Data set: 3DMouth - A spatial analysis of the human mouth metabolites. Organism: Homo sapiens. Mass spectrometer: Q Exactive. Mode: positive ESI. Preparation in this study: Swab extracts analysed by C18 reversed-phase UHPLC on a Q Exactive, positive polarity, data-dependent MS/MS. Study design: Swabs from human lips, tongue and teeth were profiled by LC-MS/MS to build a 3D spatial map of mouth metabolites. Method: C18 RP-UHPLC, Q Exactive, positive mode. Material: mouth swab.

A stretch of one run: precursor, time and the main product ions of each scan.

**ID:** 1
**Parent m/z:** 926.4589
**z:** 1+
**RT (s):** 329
Ion m/z,RelativeIntensity
83.0497,0.058
111.0443,0.150
127.0755,0.041
129.0547,0.043
155.0702,1.000
156.0735,0.092
173.0808,0.238
217.1069,0.236
261.1331,0.042
389.1802,0.045
433.2066,0.065
865.4054,0.068
866.4090,0.046
909.4323,0.066
END

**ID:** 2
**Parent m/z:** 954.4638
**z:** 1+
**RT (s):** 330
Ion m/z,RelativeIntensity
83.0497,0.079
89.0602,0.034
111.0443,0.161
127.0754,0.055
129.0547,0.051
155.0702,1.000
156.0736,0.124
173.0808,0.254
217.1069,0.229
218.1103,0.034
261.1328,0.038
389.1795,0.041
433.2066,0.047
887.3885,0.078
END

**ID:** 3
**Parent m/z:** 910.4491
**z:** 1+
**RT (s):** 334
Ion m/z,RelativeIntensity
83.0497,0.065
111.0443,0.175
127.0755,0.039
129.0548,0.054
155.0702,1.000
156.0736,0.119
158.1198,0.029
173.0808,0.235
199.0965,0.031
217.1069,0.221
261.1329,0.051
389.1803,0.052
433.2062,0.066
865.4058,0.064
END

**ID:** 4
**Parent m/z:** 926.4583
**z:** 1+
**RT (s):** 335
Ion m/z,RelativeIntensity
83.0497,0.064
111.0443,0.172
127.0755,0.043
129.0547,0.056
155.0702,1.000
156.0736,0.064
173.0808,0.302
199.0963,0.040
217.1069,0.307
261.1331,0.077
389.1803,0.076
433.2068,0.113
477.2322,0.032
649.3066,0.039
END

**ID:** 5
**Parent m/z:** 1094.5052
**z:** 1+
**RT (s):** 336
Ion m/z,RelativeIntensity
111.0443,0.211
149.0710,0.284
155.0702,1.000
156.0735,0.086
173.0809,0.262
193.0971,0.261
217.1069,0.335
219.0763,0.348
231.1127,0.078
241.0969,0.077
259.1075,0.333
303.1336,0.080
365.1704,0.198
433.2061,0.100
END

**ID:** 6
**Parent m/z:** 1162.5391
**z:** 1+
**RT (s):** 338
Ion m/z,RelativeIntensity
83.0496,0.069
111.0443,0.168
129.0546,0.052
155.0701,1.000
156.0735,0.084
173.0808,0.266
217.1068,0.302
219.0762,0.355
220.0794,0.042
261.1329,0.064
281.1126,0.046
389.1803,0.048
433.2065,0.116
649.3052,0.046
END

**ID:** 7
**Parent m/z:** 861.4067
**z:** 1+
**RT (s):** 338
Ion m/z,RelativeIntensity
111.0444,0.097
114.0916,0.050
123.0918,0.045
149.0709,0.061
155.0702,0.413
156.0737,0.039
158.1175,0.073
173.0809,0.125
217.1069,0.108
219.0764,0.046
259.1074,0.040
270.3153,0.242
271.3188,0.039
861.4081,1.000
END

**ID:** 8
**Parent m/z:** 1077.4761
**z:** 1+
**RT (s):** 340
Ion m/z,RelativeIntensity
111.0442,0.224
149.0708,0.330
155.0701,1.000
156.0735,0.079
173.0808,0.264
193.0970,0.260
213.1020,0.081
217.1068,0.312
219.0761,0.332
231.1125,0.078
259.1074,0.329
323.1134,0.082
365.1701,0.169
433.2062,0.100
END

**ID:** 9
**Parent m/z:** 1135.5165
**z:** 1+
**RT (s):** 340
Ion m/z,RelativeIntensity
103.0766,0.008
111.0456,0.021
114.0930,0.016
155.0703,0.047
173.0827,0.015
217.1098,0.016
270.3155,0.089
271.3187,0.028
473.2071,0.006
615.2690,0.016
685.3101,0.008
689.3093,0.006
759.3531,0.006
1135.5133,1.000
END

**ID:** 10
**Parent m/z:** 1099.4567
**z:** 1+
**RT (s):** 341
Ion m/z,RelativeIntensity
103.0767,0.016
111.0455,0.054
114.0925,0.024
155.0701,0.375
158.1190,0.018
173.0810,0.124
175.0887,0.017
193.1005,0.016
217.1103,0.111
219.0794,0.068
261.1352,0.016
433.2115,0.016
925.4270,0.019
1099.4568,1.000
END

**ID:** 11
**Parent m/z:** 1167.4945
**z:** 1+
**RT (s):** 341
Ion m/z,RelativeIntensity
83.0506,0.090
103.0770,0.127
111.0457,0.248
114.0917,0.458
115.0960,0.042
129.0561,0.047
155.0702,0.783
156.0758,0.123
158.1174,0.496
159.1228,0.109
173.0832,0.263
217.1106,0.178
219.0785,0.039
1167.4926,1.000
END

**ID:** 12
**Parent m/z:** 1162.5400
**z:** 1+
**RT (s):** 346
Ion m/z,RelativeIntensity
83.0496,0.065
111.0443,0.177
129.0546,0.045
155.0701,1.000
156.0735,0.077
173.0808,0.264
217.1069,0.309
219.0762,0.392
261.1329,0.071
281.1127,0.050
325.1389,0.052
389.1800,0.047
433.2065,0.121
649.3062,0.051
END

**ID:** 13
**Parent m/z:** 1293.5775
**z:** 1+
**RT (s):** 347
Ion m/z,RelativeIntensity
83.0497,0.083
111.0443,0.211
149.0709,0.265
155.0702,1.000
156.0736,0.064
173.0808,0.242
175.0870,0.068
193.0971,0.222
213.1020,0.089
217.1069,0.297
219.0763,0.295
259.1075,0.284
365.1703,0.127
433.2061,0.079
END

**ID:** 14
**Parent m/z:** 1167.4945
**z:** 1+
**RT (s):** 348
Ion m/z,RelativeIntensity
103.0767,0.006
111.0457,0.018
155.0703,0.080
156.0759,0.019
173.0831,0.019
217.1102,0.019
219.0802,0.016
220.0817,0.006
473.2052,0.005
593.7458,0.007
689.3104,0.007
1123.5204,0.013
1124.5408,0.014
1167.4940,1.000
END

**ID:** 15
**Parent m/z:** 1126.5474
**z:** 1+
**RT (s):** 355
Ion m/z,RelativeIntensity
83.0497,0.068
111.0443,0.151
113.0599,0.022
127.0754,0.045
129.0547,0.047
155.0702,1.000
156.0736,0.090
173.0808,0.222
199.0965,0.031
217.1069,0.213
218.1103,0.024
261.1330,0.034
389.1803,0.038
433.2065,0.046
END

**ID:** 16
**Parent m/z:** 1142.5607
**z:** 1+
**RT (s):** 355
Ion m/z,RelativeIntensity
83.0497,0.066
111.0443,0.148
127.0755,0.042
129.0547,0.046
155.0702,1.000
156.0736,0.070
173.0808,0.254
199.0964,0.032
217.1069,0.231
218.1103,0.024
261.1332,0.042
389.1802,0.044
433.2065,0.058
649.3061,0.025
END

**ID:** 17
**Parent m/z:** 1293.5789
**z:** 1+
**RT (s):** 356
Ion m/z,RelativeIntensity
83.0497,0.073
111.0443,0.237
149.0709,0.267
155.0702,1.000
173.0808,0.234
193.0971,0.221
217.1069,0.274
219.0762,0.286
231.1126,0.076
241.0966,0.074
259.1075,0.298
303.1336,0.069
365.1703,0.151
433.2066,0.076
END

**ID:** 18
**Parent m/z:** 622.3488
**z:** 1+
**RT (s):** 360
Ion m/z,RelativeIntensity
89.0602,0.077
103.0757,1.000
111.0443,0.081
147.0472,0.061
147.1015,0.281
155.0702,0.298
169.0346,0.077
173.0808,0.098
183.0503,0.096
195.0503,0.280
217.1069,0.114
221.0658,0.086
225.0427,0.087
237.0792,0.068
END

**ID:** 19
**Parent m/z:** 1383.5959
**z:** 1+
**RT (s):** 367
Ion m/z,RelativeIntensity
83.0501,0.033
103.0764,0.022
111.0445,0.116
114.0921,0.040
155.0701,0.487
156.0748,0.108
158.1193,0.069
173.0806,0.135
217.1087,0.105
218.1115,0.033
219.0787,0.097
220.0807,0.038
701.7845,0.025
1383.5944,1.000
END

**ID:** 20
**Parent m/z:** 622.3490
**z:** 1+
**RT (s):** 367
Ion m/z,RelativeIntensity
89.0602,0.156
103.0758,1.000
111.0444,0.078
133.0860,0.107
147.0471,0.109
147.1015,0.283
155.0702,0.286
173.0809,0.101
217.1069,0.106
225.0428,0.067
237.0792,0.111
253.1644,0.192
285.0095,0.095
397.2120,0.125
END

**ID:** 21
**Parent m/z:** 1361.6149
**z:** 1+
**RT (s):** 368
Ion m/z,RelativeIntensity
83.0497,0.075
111.0443,0.179
127.0755,0.044
129.0547,0.053
155.0702,1.000
156.0735,0.071
173.0809,0.229
217.1069,0.277
219.0763,0.330
261.1330,0.055
325.1391,0.052
389.1805,0.049
433.2069,0.091
649.3068,0.038
END

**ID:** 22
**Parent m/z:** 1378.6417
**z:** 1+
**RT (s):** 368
Ion m/z,RelativeIntensity
83.0497,0.069
111.0443,0.181
129.0547,0.049
155.0702,1.000
156.0736,0.072
173.0809,0.253
217.1070,0.298
219.0763,0.351
261.1330,0.062
281.1130,0.041
325.1391,0.050
389.1805,0.051
433.2068,0.106
649.3067,0.048
END

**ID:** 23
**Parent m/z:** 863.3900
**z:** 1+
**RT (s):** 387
Ion m/z,RelativeIntensity
83.0497,0.075
103.0758,0.061
111.0443,0.189
113.0600,0.035
127.0755,0.045
129.0548,0.058
149.0710,0.053
155.0702,1.000
156.0736,0.112
173.0808,0.248
217.1070,0.229
219.0765,0.040
389.1805,0.047
433.2070,0.058
END

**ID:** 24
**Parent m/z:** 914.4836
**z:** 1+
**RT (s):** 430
Ion m/z,RelativeIntensity
89.0602,0.089
103.0758,0.910
111.0444,0.112
147.1015,0.167
155.0703,0.476
173.0809,0.124
217.1070,0.103
268.9784,0.062
283.0302,0.241
285.0093,0.243
297.0459,1.000
298.0465,0.274
299.0428,0.070
301.0406,0.061
END

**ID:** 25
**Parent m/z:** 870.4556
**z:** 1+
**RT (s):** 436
Ion m/z,RelativeIntensity
89.0602,0.127
103.0757,0.866
111.0444,0.081
133.0857,0.068
147.1015,0.169
155.0702,0.341
173.0809,0.104
217.1069,0.087
283.0303,0.222
285.0092,0.206
286.0104,0.059
297.0458,1.000
298.0465,0.267
299.0428,0.081
END

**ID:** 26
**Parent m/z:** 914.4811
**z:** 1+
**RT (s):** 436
Ion m/z,RelativeIntensity
89.0602,0.104
103.0757,0.974
111.0443,0.067
147.1016,0.179
155.0702,0.273
173.0808,0.093
217.1070,0.075
268.9785,0.065
283.0302,0.208
285.0096,0.235
297.0458,1.000
298.0465,0.287
299.0425,0.080
301.0407,0.065
END

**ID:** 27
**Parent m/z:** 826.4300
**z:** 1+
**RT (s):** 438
Ion m/z,RelativeIntensity
89.0602,0.139
103.0757,1.000
111.0444,0.102
133.0858,0.088
147.0473,0.069
147.1016,0.210
155.0702,0.334
173.0809,0.112
217.1068,0.108
283.0304,0.171
285.0087,0.149
297.0458,0.912
298.0462,0.267
299.0422,0.080
END

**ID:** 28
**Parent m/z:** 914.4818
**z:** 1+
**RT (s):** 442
Ion m/z,RelativeIntensity
89.0602,0.106
95.0164,0.062
103.0757,1.000
111.0444,0.067
133.0859,0.074
147.1015,0.197
155.0702,0.297
173.0811,0.087
217.1068,0.094
283.0302,0.183
285.0095,0.167
297.0458,0.848
298.0463,0.233
299.0430,0.067
END

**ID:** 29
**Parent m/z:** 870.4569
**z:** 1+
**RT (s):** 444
Ion m/z,RelativeIntensity
89.0602,0.105
103.0757,1.000
111.0444,0.210
147.1015,0.207
155.0702,0.888
156.0737,0.076
173.0808,0.219
208.1017,0.086
217.1069,0.233
283.0301,0.173
285.0094,0.166
297.0457,0.883
298.0463,0.231
433.2066,0.099
END

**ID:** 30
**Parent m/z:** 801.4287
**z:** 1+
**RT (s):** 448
Ion m/z,RelativeIntensity
87.0445,0.022
95.0164,0.030
103.0757,0.317
104.0803,0.018
111.0444,0.033
133.0859,0.034
147.0490,0.021
147.1014,0.057
149.0729,0.019
155.0701,0.107
173.0807,0.035
217.1069,0.034
281.2471,0.043
801.4268,1.000
END

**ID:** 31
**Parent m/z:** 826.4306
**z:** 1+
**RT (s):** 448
Ion m/z,RelativeIntensity
89.0602,0.129
103.0757,1.000
111.0444,0.080
133.0859,0.080
147.0472,0.087
147.1015,0.208
155.0702,0.261
173.0809,0.091
217.1068,0.095
283.0303,0.125
285.0094,0.144
297.0458,0.814
298.0465,0.224
299.0421,0.081
END

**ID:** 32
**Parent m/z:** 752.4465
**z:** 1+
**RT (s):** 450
Ion m/z,RelativeIntensity
89.0602,0.119
103.0757,1.000
104.0790,0.046
115.0755,0.054
117.0911,0.043
133.0859,0.065
147.0471,0.102
147.1014,0.275
191.0731,0.043
207.0865,0.051
221.0840,0.071
239.0947,0.322
240.0953,0.074
752.4455,0.065
END

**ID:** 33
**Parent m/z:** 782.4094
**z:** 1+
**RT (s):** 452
Ion m/z,RelativeIntensity
89.0602,0.180
95.0164,0.061
103.0758,1.000
111.0443,0.072
133.0859,0.090
147.0472,0.075
147.1016,0.190
155.0702,0.209
173.0809,0.079
217.1071,0.066
283.0302,0.110
285.0143,0.088
297.0458,0.606
298.0464,0.174
END

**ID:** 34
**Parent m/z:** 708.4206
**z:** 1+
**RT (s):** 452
Ion m/z,RelativeIntensity
89.0602,0.103
103.0757,1.000
104.0790,0.054
115.0756,0.043
133.0860,0.058
147.0471,0.112
147.1015,0.244
191.0732,0.045
207.0865,0.051
221.0839,0.058
239.0948,0.263
240.0955,0.063
251.1128,0.044
708.4197,0.065
END

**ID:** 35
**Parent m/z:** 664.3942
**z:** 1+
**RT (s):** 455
Ion m/z,RelativeIntensity
89.0602,0.081
103.0757,1.000
104.0790,0.051
115.0756,0.044
133.0860,0.052
147.0471,0.121
147.1015,0.242
191.0732,0.048
207.0867,0.059
221.0840,0.046
239.0948,0.237
240.0956,0.055
251.1126,0.054
664.3939,0.072
END

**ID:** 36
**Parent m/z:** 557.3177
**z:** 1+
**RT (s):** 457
Ion m/z,RelativeIntensity
87.0455,0.043
89.0602,0.090
95.0163,0.084
103.0757,1.000
104.0802,0.058
115.0757,0.036
133.0859,0.038
147.0471,0.180
147.1015,0.137
167.0555,0.045
169.0347,0.032
181.0710,0.070
191.0733,0.047
207.0865,0.048
END

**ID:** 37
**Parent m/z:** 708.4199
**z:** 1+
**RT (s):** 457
Ion m/z,RelativeIntensity
89.0602,0.100
103.0757,1.000
104.0790,0.051
115.0755,0.042
133.0859,0.061
147.0471,0.118
147.1015,0.251
191.0731,0.048
207.0866,0.052
221.0839,0.054
239.0947,0.275
240.0953,0.065
251.1127,0.047
708.4207,0.073
END

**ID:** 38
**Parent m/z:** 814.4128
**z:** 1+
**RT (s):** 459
Ion m/z,RelativeIntensity
89.0602,0.183
103.0757,1.000
104.0790,0.076
111.0457,0.053
133.0860,0.128
147.0491,0.055
147.1015,0.223
155.0703,0.200
173.0810,0.068
217.1074,0.072
299.0615,0.643
300.0620,0.610
301.0591,0.616
302.0602,0.121
END

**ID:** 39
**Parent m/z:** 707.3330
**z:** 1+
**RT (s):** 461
Ion m/z,RelativeIntensity
87.0446,0.034
89.0602,0.143
91.0579,0.032
103.0757,0.645
133.0859,0.082
147.0471,0.048
147.1015,0.159
155.0702,0.036
239.0948,0.167
281.0504,0.078
283.0294,0.064
299.0614,1.000
300.0620,0.284
301.0594,0.090
END

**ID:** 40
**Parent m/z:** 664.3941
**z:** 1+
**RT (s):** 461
Ion m/z,RelativeIntensity
89.0602,0.082
103.0757,1.000
104.0790,0.051
133.0859,0.048
147.0471,0.123
147.1015,0.228
155.0701,0.043
191.0731,0.046
207.0866,0.059
221.0841,0.052
239.0947,0.255
240.0955,0.064
251.1127,0.053
664.3929,0.075
END

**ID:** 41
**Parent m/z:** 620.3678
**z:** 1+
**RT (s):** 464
Ion m/z,RelativeIntensity
89.0602,0.063
103.0758,1.000
104.0791,0.053
147.0472,0.112
147.1015,0.276
159.1015,0.042
181.0710,0.059
191.0732,0.047
207.0867,0.100
221.0840,0.042
239.0948,0.229
240.0952,0.058
251.1128,0.096
620.3676,0.065
END

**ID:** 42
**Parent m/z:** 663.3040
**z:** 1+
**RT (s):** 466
Ion m/z,RelativeIntensity
89.0602,0.135
91.0578,0.038
95.0164,0.034
103.0757,0.577
133.0860,0.072
147.0471,0.056
147.1015,0.130
221.0840,0.040
239.0947,0.201
281.0505,0.062
283.0293,0.063
299.0614,1.000
300.0619,0.290
301.0592,0.106
END

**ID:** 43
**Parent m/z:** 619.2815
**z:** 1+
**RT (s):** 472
Ion m/z,RelativeIntensity
89.0602,0.161
91.0580,0.059
103.0757,0.602
133.0860,0.096
147.0472,0.062
147.1015,0.121
221.0843,0.042
239.0948,0.220
281.0504,0.055
283.0292,0.070
299.0615,1.000
300.0620,0.295
301.0594,0.094
309.2784,0.085
END

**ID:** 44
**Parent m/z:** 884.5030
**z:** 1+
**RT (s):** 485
Ion m/z,RelativeIntensity
87.0447,0.030
89.0602,0.052
95.0164,0.026
103.0758,1.000
104.0790,0.055
133.0859,0.028
147.0472,0.050
147.1015,0.266
155.0703,0.075
181.0711,0.049
207.0867,0.068
225.0428,0.059
251.1128,0.042
307.2631,0.039
END

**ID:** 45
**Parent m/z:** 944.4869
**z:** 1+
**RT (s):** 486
Ion m/z,RelativeIntensity
89.0602,0.140
91.0579,0.105
103.0757,1.000
107.0526,0.100
133.0877,0.068
147.0492,0.060
147.1015,0.192
155.0702,0.113
270.3152,0.194
271.3184,0.060
309.2787,0.056
359.0283,0.079
371.0645,0.417
372.0650,0.145
END

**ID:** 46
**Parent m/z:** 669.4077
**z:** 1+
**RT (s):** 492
Ion m/z,RelativeIntensity
89.0602,0.035
91.0579,0.010
95.0164,0.018
103.0757,0.211
133.0860,0.022
147.0471,0.022
147.1015,0.045
225.0429,0.012
257.0993,0.035
309.2779,0.010
344.9767,0.010
453.3095,0.011
541.3598,0.021
669.4061,1.000
END

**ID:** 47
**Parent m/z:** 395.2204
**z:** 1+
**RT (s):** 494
Ion m/z,RelativeIntensity
116.9735,0.376
158.9950,0.296
173.0108,0.545
174.9903,0.777
177.0081,0.484
189.0057,0.849
191.0239,0.246
203.0213,0.284
331.1777,1.000
332.1805,0.258
333.1729,0.304
349.1882,0.801
351.1837,0.268
367.1991,0.281
END

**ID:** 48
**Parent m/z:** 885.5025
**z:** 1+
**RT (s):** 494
Ion m/z,RelativeIntensity
87.0446,0.034
89.0602,0.115
95.0164,0.051
103.0757,0.700
104.0789,0.045
133.0860,0.064
147.0472,0.059
147.1015,0.154
155.0703,0.080
225.0428,0.041
309.2787,0.045
457.3413,0.040
473.1987,0.090
885.5087,1.000
END

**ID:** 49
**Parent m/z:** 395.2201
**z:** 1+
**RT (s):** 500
Ion m/z,RelativeIntensity
103.0769,0.318
116.9722,0.321
158.9949,0.294
173.0132,0.576
174.9902,0.800
177.0055,0.448
189.0057,0.861
203.0211,0.285
331.1775,1.000
333.1734,0.293
349.1880,0.844
350.1906,0.257
351.1836,0.272
367.1985,0.293
END

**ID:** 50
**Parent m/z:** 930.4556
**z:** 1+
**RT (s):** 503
Ion m/z,RelativeIntensity
89.0602,0.174
91.0578,0.482
103.0757,0.785
133.0859,0.102
147.1015,0.201
268.9783,0.099
285.0093,0.549
286.0099,0.119
303.0199,0.088
355.0696,1.000
356.0703,0.354
357.0677,0.125
373.0802,0.160
374.0806,0.058
END

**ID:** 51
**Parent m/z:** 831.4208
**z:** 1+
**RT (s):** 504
Ion m/z,RelativeIntensity
87.0447,0.028
89.0602,0.069
91.0579,0.025
95.0163,0.040
103.0757,0.649
104.0790,0.038
133.0860,0.042
147.0472,0.045
147.1015,0.138
155.0701,0.042
173.0811,0.019
225.0429,0.024
299.0605,0.019
831.4196,1.000
END

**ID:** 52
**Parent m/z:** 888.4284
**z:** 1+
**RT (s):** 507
Ion m/z,RelativeIntensity
89.0602,0.180
91.0579,0.424
103.0757,1.000
133.0859,0.095
147.1015,0.238
155.0702,0.104
285.0094,0.277
286.0097,0.181
287.0070,0.177
309.2784,0.077
355.0699,0.354
356.0704,0.456
357.0678,0.487
358.0677,0.123
END

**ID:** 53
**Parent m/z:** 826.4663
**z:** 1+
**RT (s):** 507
Ion m/z,RelativeIntensity
87.0446,0.048
89.0602,0.123
91.0579,0.081
103.0757,1.000
115.0756,0.046
133.0860,0.071
147.0472,0.093
147.1015,0.270
225.0428,0.300
226.0430,0.050
227.0223,0.047
237.0790,0.049
309.2785,0.099
826.4639,0.047
END

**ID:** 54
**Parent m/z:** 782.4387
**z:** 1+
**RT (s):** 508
Ion m/z,RelativeIntensity
87.0446,0.039
89.0602,0.084
91.0578,0.044
103.0757,1.000
104.0790,0.049
133.0860,0.047
147.0471,0.103
147.1015,0.244
191.0733,0.042
225.0428,0.306
226.0430,0.063
227.0222,0.047
237.0788,0.070
782.4377,0.055
END

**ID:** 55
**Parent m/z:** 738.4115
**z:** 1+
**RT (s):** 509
Ion m/z,RelativeIntensity
89.0602,0.075
91.0578,0.046
95.0163,0.039
103.0757,1.000
104.0790,0.048
133.0859,0.040
147.0471,0.112
147.1014,0.225
191.0732,0.040
225.0427,0.273
226.0431,0.051
227.0221,0.043
237.0789,0.080
738.4117,0.044
END

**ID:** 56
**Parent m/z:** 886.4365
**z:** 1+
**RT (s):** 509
Ion m/z,RelativeIntensity
89.0602,0.172
91.0579,0.376
103.0757,1.000
133.0859,0.124
147.1015,0.272
285.0095,0.441
286.0097,0.108
303.0201,0.086
309.2785,0.627
310.2819,0.138
355.0696,0.859
356.0702,0.287
357.0681,0.100
373.0802,0.139
END

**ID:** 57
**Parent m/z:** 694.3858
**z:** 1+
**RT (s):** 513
Ion m/z,RelativeIntensity
89.0602,0.055
91.0579,0.047
103.0757,1.000
104.0790,0.047
147.0472,0.096
147.1015,0.278
191.0733,0.045
207.0866,0.046
225.0428,0.241
226.0434,0.045
237.0791,0.106
251.1128,0.042
255.0896,0.049
694.3853,0.049
END

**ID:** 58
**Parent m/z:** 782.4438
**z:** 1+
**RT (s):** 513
Ion m/z,RelativeIntensity
89.0602,0.126
91.0579,0.153
95.0163,0.051
103.0757,1.000
104.0790,0.058
133.0859,0.075
147.0472,0.096
147.1015,0.240
225.0428,0.296
226.0431,0.060
227.0253,0.052
309.2783,0.112
355.0697,0.081
356.0707,0.055
END

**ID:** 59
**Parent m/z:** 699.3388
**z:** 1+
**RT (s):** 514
Ion m/z,RelativeIntensity
87.0446,0.013
89.0602,0.046
91.0581,0.011
95.0164,0.019
103.0757,0.295
104.0790,0.018
133.0859,0.030
147.0471,0.024
147.1014,0.069
155.0701,0.014
177.1126,0.012
225.0424,0.013
309.2782,0.027
699.3411,1.000
END

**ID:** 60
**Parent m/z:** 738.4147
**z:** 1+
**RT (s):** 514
Ion m/z,RelativeIntensity
89.0602,0.072
91.0578,0.060
103.0757,1.000
104.0790,0.045
115.0755,0.041
133.0859,0.046
147.0471,0.110
147.1015,0.238
191.0733,0.051
225.0427,0.243
226.0432,0.040
227.0218,0.041
237.0788,0.073
738.4128,0.053
END

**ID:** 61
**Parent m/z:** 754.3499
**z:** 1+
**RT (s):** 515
Ion m/z,RelativeIntensity
89.0602,0.103
91.0578,0.435
103.0757,0.474
133.0859,0.058
147.1015,0.133
268.9781,0.088
285.0094,0.474
286.0097,0.120
303.0199,0.073
309.2784,0.150
355.0697,1.000
356.0701,0.366
357.0678,0.130
373.0800,0.134
END

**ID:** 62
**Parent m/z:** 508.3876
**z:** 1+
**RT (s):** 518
Ion m/z,RelativeIntensity
89.0603,0.033
91.0587,0.014
95.0172,0.011
103.0757,0.154
133.0878,0.017
147.0491,0.022
147.1037,0.027
189.0960,0.011
225.0435,0.022
297.2843,0.017
309.2851,0.014
435.2981,0.160
436.3015,0.056
508.3875,1.000
END

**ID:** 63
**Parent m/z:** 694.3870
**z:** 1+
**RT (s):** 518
Ion m/z,RelativeIntensity
89.0602,0.065
91.0579,0.068
103.0757,1.000
104.0790,0.050
147.0471,0.103
147.1015,0.254
191.0732,0.041
207.0867,0.042
225.0427,0.246
226.0430,0.048
237.0789,0.113
251.1127,0.040
255.0895,0.042
694.3853,0.043
END

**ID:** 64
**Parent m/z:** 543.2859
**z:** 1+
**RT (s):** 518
Ion m/z,RelativeIntensity
89.0611,0.105
91.0579,0.074
95.0164,0.053
103.0757,1.000
133.0877,0.057
147.0471,0.064
147.1016,0.136
225.0430,0.098
237.0834,0.310
238.0842,0.067
249.0792,0.056
255.0901,0.053
299.0666,0.050
309.2784,0.138
END

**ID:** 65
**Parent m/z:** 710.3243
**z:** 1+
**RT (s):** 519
Ion m/z,RelativeIntensity
89.0602,0.094
91.0578,0.360
103.0757,0.549
147.1015,0.155
268.9778,0.071
285.0093,0.384
286.0096,0.094
303.0198,0.063
309.2784,1.000
310.2817,0.219
355.0695,0.803
356.0700,0.300
357.0677,0.107
373.0801,0.117
END

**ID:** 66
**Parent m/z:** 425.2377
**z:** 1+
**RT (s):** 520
Ion m/z,RelativeIntensity
87.0453,0.021
89.0611,0.046
95.0167,0.025
103.0758,1.000
104.0803,0.056
147.0489,0.038
147.1015,0.139
163.0628,0.070
167.0555,0.080
169.0369,0.040
181.0736,0.226
207.0865,0.138
225.0458,0.043
251.1145,0.020
END

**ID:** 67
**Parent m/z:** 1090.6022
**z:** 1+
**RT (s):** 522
Ion m/z,RelativeIntensity
89.0602,0.047
95.0163,0.031
103.0757,1.000
104.0790,0.046
147.0473,0.051
147.1015,0.243
155.0702,0.030
167.0556,0.034
181.0710,0.045
207.0866,0.051
225.0430,0.042
237.0790,0.057
251.1125,0.032
299.0613,0.107
END

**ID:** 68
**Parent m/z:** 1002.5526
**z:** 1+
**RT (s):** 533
Ion m/z,RelativeIntensity
89.0602,0.070
91.0579,0.032
95.0173,0.044
103.0757,1.000
104.0803,0.051
133.0876,0.031
147.0472,0.054
147.1015,0.209
155.0702,0.038
167.0553,0.039
181.0712,0.035
225.0428,0.042
237.0831,0.037
299.0614,0.121
END

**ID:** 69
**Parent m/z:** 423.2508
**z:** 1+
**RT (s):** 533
Ion m/z,RelativeIntensity
103.0757,0.249
116.9722,0.265
158.9950,0.250
173.0107,0.425
174.9902,0.619
177.0081,0.437
189.0056,0.690
203.0211,0.265
341.1990,0.322
359.2089,1.000
360.2127,0.267
361.2043,0.324
377.2196,0.688
395.2307,0.224
END

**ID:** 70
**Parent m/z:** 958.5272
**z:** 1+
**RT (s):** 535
Ion m/z,RelativeIntensity
87.0447,0.029
89.0602,0.068
95.0174,0.037
103.0757,1.000
104.0802,0.049
147.0472,0.063
147.1015,0.228
167.0555,0.031
181.0711,0.041
207.0865,0.036
225.0425,0.040
237.0794,0.043
270.3153,0.037
299.0615,0.106
END

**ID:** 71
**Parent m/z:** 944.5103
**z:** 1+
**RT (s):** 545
Ion m/z,RelativeIntensity
87.0446,0.047
89.0602,0.116
103.0758,1.000
104.0790,0.049
115.0756,0.040
117.0912,0.047
133.0860,0.065
147.0472,0.087
147.1015,0.252
149.0447,0.051
167.0554,0.168
225.0428,0.056
299.0615,0.200
300.0622,0.048
END

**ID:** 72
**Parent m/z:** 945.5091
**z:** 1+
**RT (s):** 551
Ion m/z,RelativeIntensity
87.0446,0.046
89.0602,0.136
95.0165,0.061
103.0758,1.000
104.0802,0.053
133.0860,0.074
147.0491,0.060
147.1016,0.217
167.0553,0.130
171.1380,0.058
225.0430,0.057
255.2323,0.055
299.0615,0.119
300.0634,0.059
END

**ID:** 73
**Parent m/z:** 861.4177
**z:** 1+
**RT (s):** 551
Ion m/z,RelativeIntensity
87.0446,0.032
89.0602,0.080
91.0577,0.027
95.0163,0.047
103.0757,0.701
104.0789,0.035
133.0859,0.042
147.0473,0.056
147.1016,0.143
155.0702,0.021
167.0553,0.023
225.0425,0.029
299.0626,0.026
861.4141,1.000
END

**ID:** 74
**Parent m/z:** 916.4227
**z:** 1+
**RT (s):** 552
Ion m/z,RelativeIntensity
89.0602,0.135
91.0578,0.333
103.0757,1.000
133.0859,0.086
147.1015,0.221
167.0554,0.202
225.0427,0.064
342.9960,0.073
359.0281,0.905
360.0287,0.244
361.0262,0.100
429.0886,0.413
430.0890,0.171
431.0861,0.067
END

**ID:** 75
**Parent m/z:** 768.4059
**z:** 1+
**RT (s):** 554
Ion m/z,RelativeIntensity
89.0602,0.046
103.0757,1.000
104.0790,0.046
147.0471,0.089
147.1015,0.254
149.0447,0.043
167.0554,0.132
191.0731,0.038
207.0865,0.036
225.0427,0.053
237.0788,0.064
299.0614,0.137
300.0618,0.035
311.0973,0.049
END

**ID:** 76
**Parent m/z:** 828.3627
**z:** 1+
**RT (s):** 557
Ion m/z,RelativeIntensity
89.0602,0.135
91.0579,0.368
103.0757,0.934
133.0858,0.086
147.1015,0.208
167.0554,0.209
225.0428,0.082
342.9965,0.092
359.0282,1.000
360.0285,0.311
361.0265,0.102
429.0885,0.472
430.0891,0.223
431.0869,0.078
END

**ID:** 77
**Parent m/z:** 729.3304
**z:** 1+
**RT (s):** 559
Ion m/z,RelativeIntensity
87.0444,0.018
89.0602,0.061
91.0580,0.020
95.0164,0.032
103.0757,0.374
104.0788,0.018
133.0859,0.036
147.0471,0.030
147.1015,0.079
225.0428,0.024
307.2635,0.016
309.2784,0.042
447.2566,0.034
729.3337,1.000
END

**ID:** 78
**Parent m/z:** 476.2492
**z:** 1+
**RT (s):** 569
Ion m/z,RelativeIntensity
83.0502,0.032
103.0761,0.027
111.0444,0.157
129.0557,0.028
130.1602,0.027
155.0702,1.000
156.0748,0.070
173.0833,0.188
200.2370,0.561
201.2437,0.107
217.1068,0.157
389.1863,0.112
433.2065,0.880
434.2093,0.292
END

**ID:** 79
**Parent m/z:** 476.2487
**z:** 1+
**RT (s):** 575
Ion m/z,RelativeIntensity
83.0505,0.036
85.0770,0.025
111.0456,0.143
127.0772,0.039
129.0555,0.029
155.0702,1.000
156.0748,0.049
173.0831,0.186
200.2372,0.733
201.2431,0.149
217.1102,0.161
389.1869,0.143
433.2063,0.889
434.2088,0.300
END

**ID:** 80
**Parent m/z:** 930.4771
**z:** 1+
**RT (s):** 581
Ion m/z,RelativeIntensity
87.0445,0.041
89.0602,0.086
91.0579,0.060
95.0163,0.042
103.0757,1.000
104.0790,0.045
133.0860,0.045
147.0471,0.107
147.1015,0.233
167.0554,0.070
225.0425,0.046
237.0789,0.044
239.0948,0.158
299.0614,0.105
END

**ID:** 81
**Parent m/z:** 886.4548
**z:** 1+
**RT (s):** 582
Ion m/z,RelativeIntensity
89.0602,0.070
91.0579,0.055
95.0163,0.048
103.0757,1.000
104.0791,0.053
133.0859,0.034
147.0471,0.110
147.1015,0.211
167.0554,0.070
191.0735,0.033
225.0426,0.042
237.0786,0.039
239.0948,0.136
299.0614,0.103
END

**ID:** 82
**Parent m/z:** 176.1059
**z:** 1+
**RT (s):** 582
Ion m/z,RelativeIntensity
82.0531,0.346
93.0452,0.105
94.0530,0.163
95.0608,0.266
108.0685,0.096
122.0714,0.100
134.0713,0.574
135.0667,0.175
135.0790,1.000
136.0742,0.110
136.0863,0.214
149.0820,0.091
161.0819,0.103
176.1059,0.669
END

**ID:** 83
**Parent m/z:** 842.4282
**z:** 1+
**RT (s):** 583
Ion m/z,RelativeIntensity
87.0445,0.038
89.0601,0.067
91.0578,0.060
95.0163,0.046
103.0757,1.000
104.0802,0.048
147.0471,0.077
147.1015,0.233
167.0553,0.072
191.0735,0.038
225.0426,0.045
237.0790,0.056
239.0948,0.123
299.0614,0.104
END

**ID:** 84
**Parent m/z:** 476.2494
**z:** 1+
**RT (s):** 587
Ion m/z,RelativeIntensity
83.0504,0.035
98.9846,0.191
111.0456,0.091
129.0557,0.027
155.0702,0.931
156.0755,0.090
173.0811,0.232
200.2372,1.000
201.2409,0.205
217.1070,0.158
261.1355,0.044
389.1868,0.134
433.2065,0.785
434.2111,0.260
END

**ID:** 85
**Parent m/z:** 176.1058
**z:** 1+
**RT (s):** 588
Ion m/z,RelativeIntensity
82.0531,0.353
93.0452,0.087
94.0530,0.150
95.0608,0.231
108.0685,0.083
122.0714,0.070
134.0713,0.501
135.0670,0.127
135.0791,1.000
136.0744,0.080
136.0862,0.135
153.0897,0.077
161.0820,0.090
176.1058,0.675
END

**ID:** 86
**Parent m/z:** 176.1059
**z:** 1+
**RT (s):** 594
Ion m/z,RelativeIntensity
82.0531,0.344
93.0452,0.095
94.0531,0.188
95.0609,0.224
108.0686,0.099
120.0558,0.068
122.0715,0.061
134.0714,0.573
135.0792,1.000
136.0742,0.059
136.0858,0.120
153.0897,0.068
161.0820,0.100
176.1058,0.623
END

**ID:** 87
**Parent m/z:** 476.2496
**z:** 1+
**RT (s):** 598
Ion m/z,RelativeIntensity
98.9853,0.028
111.0455,0.103
127.0768,0.027
130.1602,0.033
155.0702,0.669
156.0755,0.065
173.0807,0.172
200.2372,1.000
201.2437,0.192
217.1066,0.132
345.1590,0.026
389.1862,0.080
433.2062,0.485
434.2105,0.121
END

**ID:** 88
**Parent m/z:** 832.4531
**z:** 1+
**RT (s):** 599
Ion m/z,RelativeIntensity
87.0446,0.036
89.0602,0.102
91.0579,0.058
95.0163,0.081
103.0757,1.000
104.0791,0.059
133.0860,0.050
147.0471,0.091
147.1015,0.191
167.0557,0.039
225.0427,0.058
285.0143,0.036
299.0610,0.042
359.0276,0.032
END

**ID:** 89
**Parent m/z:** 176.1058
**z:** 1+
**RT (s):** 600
Ion m/z,RelativeIntensity
82.0531,0.338
93.0452,0.096
94.0530,0.172
95.0609,0.233
108.0686,0.093
120.0558,0.069
122.0715,0.069
134.0713,0.594
135.0792,1.000
136.0743,0.070
136.0863,0.152
153.0895,0.065
161.0821,0.095
176.1058,0.581
END

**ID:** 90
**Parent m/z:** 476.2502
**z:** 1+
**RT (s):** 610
Ion m/z,RelativeIntensity
111.0455,0.077
130.1603,0.037
151.0998,0.021
155.0702,0.665
156.0754,0.023
173.0807,0.154
200.2372,1.000
201.2406,0.196
217.1104,0.146
389.1872,0.064
433.2068,0.667
434.2108,0.112
END

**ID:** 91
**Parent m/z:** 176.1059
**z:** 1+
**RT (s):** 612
Ion m/z,RelativeIntensity
82.0531,0.365
93.0452,0.108
94.0530,0.182
95.0608,0.276
108.0685,0.106
120.0558,0.085
122.0715,0.074
134.0713,0.617
135.0669,0.133
135.0791,1.000
136.0742,0.084
136.0863,0.166
161.0821,0.113
176.1057,0.593
END
